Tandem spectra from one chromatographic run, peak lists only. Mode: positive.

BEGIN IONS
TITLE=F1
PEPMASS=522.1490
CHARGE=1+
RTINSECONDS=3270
147.066 88
149.045 510
221.085 132
281.051 999
299.062 878
326.966 101
341.018 126
344.977 191
359.029 111
415.037 479
END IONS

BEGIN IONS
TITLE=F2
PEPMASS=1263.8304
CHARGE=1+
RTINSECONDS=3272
612.961 213
782.807 550
868.162 315
873.544 282
956.196 604
970.992 620
971.862 790
972.916 999
1023.835 225
1062.664 366
END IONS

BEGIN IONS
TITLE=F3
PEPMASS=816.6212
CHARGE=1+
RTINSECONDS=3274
184.036 134
629.739 36
630.717 58
631.684 967
632.300 28
675.663 999
718.607 75
757.659 83
758.784 101
798.985 25
END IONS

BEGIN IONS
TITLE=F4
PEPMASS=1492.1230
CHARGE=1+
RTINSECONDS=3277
732.726 658
733.720 846
734.698 411
747.733 119
758.741 588
759.738 999
760.731 562
773.736 128
774.799 85
1433.251 91
END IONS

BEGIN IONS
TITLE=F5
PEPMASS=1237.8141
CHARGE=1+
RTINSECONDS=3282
588.832 373
651.463 371
689.435 670
758.565 419
831.883 421
929.685 600
930.946 999
938.860 463
1001.048 348
1194.208 490
END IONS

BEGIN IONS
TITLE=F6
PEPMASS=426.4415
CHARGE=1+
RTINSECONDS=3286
109.148 63
136.983 64
259.248 587
285.303 73
300.366 93
317.261 93
366.421 81
391.465 76
408.438 972
409.411 999
END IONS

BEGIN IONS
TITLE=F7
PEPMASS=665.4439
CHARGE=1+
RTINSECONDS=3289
184.063 541
185.090 133
371.222 92
515.510 132
552.417 95
608.633 214
609.604 868
630.679 451
647.720 999
648.677 707
END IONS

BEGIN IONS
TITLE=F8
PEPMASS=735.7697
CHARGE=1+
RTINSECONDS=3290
124.999 18
184.073 602
185.077 214
186.078 162
187.081 18
368.389 999
END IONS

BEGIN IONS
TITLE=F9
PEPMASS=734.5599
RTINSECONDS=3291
184.015 999
185.010 262
185.997 110
END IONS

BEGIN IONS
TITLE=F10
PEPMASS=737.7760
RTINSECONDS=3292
125.000 29
184.073 999
185.077 280
186.078 212
187.082 102
368.389 248
369.392 450
370.395 203
528.046 20
639.439 43
END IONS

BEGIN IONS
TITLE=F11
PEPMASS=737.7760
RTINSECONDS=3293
183.994 13
368.420 527
369.435 999
370.418 531
639.633 11
695.603 20
END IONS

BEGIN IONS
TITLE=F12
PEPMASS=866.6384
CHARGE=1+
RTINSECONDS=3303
91.054 39
117.070 33
124.999 39
162.900 23
184.073 999
311.291 24
397.204 27
596.730 23
681.580 117
683.404 150
END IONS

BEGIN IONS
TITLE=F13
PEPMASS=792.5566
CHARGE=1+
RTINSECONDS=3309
184.028 48
605.713 64
606.722 113
607.690 420
651.611 999
652.260 23
733.584 16
END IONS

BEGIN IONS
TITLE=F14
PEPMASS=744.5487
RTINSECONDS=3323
184.006 204
575.637 13
601.618 81
602.689 127
603.632 999
685.601 22
END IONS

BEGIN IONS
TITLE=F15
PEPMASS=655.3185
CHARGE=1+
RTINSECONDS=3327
263.276 99
281.285 799
340.073 294
369.437 37
371.445 58
581.484 40
636.069 37
636.915 154
637.782 316
638.407 999
END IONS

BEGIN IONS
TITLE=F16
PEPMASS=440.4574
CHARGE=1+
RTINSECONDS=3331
106.106 120
109.946 123
178.225 127
354.374 898
362.354 129
366.375 153
384.420 563
410.435 246
422.435 999
426.205 137
END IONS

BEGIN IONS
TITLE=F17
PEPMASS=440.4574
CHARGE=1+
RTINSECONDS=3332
177.185 104
226.281 94
282.348 81
354.435 999
379.660 99
387.688 103
394.436 246
408.488 163
417.663 82
423.509 636
END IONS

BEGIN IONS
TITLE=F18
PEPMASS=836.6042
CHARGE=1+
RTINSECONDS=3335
183.966 999
184.988 230
185.941 58
262.045 49
629.703 17
651.637 225
678.650 19
749.615 53
754.660 81
777.753 20
END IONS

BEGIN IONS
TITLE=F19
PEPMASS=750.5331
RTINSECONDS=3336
184.073 275
266.284 97
267.287 91
283.263 256
364.261 150
365.264 211
366.267 88
385.273 465
386.277 999
387.280 696
END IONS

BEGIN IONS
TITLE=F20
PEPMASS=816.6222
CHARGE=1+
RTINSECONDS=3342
183.983 125
361.325 32
456.322 21
629.743 17
631.630 999
675.610 200
718.576 35
757.695 40
758.621 50
798.698 95
END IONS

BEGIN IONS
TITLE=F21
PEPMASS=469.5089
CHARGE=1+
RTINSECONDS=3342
95.085 183
154.910 137
171.006 234
189.015 159
329.172 999
330.175 207
344.735 147
423.402 512
449.870 151
469.514 207
END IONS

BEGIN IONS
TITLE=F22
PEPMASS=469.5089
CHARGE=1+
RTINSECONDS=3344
203.125 26
217.201 45
329.258 159
330.287 35
339.420 31
409.369 43
411.426 41
413.368 96
450.801 76
452.510 999
END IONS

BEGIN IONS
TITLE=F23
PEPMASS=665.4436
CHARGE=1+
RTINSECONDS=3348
183.989 129
553.455 69
602.711 59
605.811 74
607.525 65
609.390 999
629.716 54
630.650 106
647.596 560
648.642 349
END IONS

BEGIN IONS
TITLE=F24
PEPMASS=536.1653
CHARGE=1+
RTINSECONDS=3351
149.045 568
221.085 153
223.064 119
281.051 999
299.062 903
326.966 110
341.018 157
344.977 210
359.029 141
415.037 599
END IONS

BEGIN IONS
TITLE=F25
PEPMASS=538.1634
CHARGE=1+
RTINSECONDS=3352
149.045 910
151.042 242
281.051 872
282.052 403
283.048 999
299.062 797
300.062 406
301.059 912
346.974 281
417.035 976
END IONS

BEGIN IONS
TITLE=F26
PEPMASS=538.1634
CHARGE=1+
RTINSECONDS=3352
281.047 70
282.067 38
283.065 101
299.061 27
300.108 16
301.043 34
504.359 34
505.167 381
520.240 62
521.186 999
END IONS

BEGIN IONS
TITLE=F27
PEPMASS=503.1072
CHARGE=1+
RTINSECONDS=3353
147.066 179
149.045 999
221.085 236
281.051 812
299.062 686
326.966 226
341.018 195
344.977 447
359.029 191
415.037 522
END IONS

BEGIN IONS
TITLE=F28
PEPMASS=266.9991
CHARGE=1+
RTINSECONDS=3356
137.068 575
175.144 404
189.134 628
205.170 485
206.212 372
209.160 545
211.149 797
231.143 999
240.942 464
250.315 456
END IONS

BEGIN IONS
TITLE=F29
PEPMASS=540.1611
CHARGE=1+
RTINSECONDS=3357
149.045 822
151.042 589
283.049 999
284.049 341
285.046 420
301.059 890
302.060 303
303.057 383
346.974 295
419.033 319
END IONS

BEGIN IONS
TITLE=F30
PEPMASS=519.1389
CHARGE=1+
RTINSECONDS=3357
147.066 112
149.045 673
221.084 153
281.051 999
299.062 832
326.966 168
341.018 139
344.977 346
359.029 127
415.037 243
END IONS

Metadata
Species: Homo sapiens
MS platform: LTQ Orbitrap Velos
Run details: method: lipidomics LC-MS/MS, positive mode, HSS T3, LTQ Orbitrap Velos; time: 0 h; treatment: icMERS-CoV infection; material: primary lung fibroblasts
Data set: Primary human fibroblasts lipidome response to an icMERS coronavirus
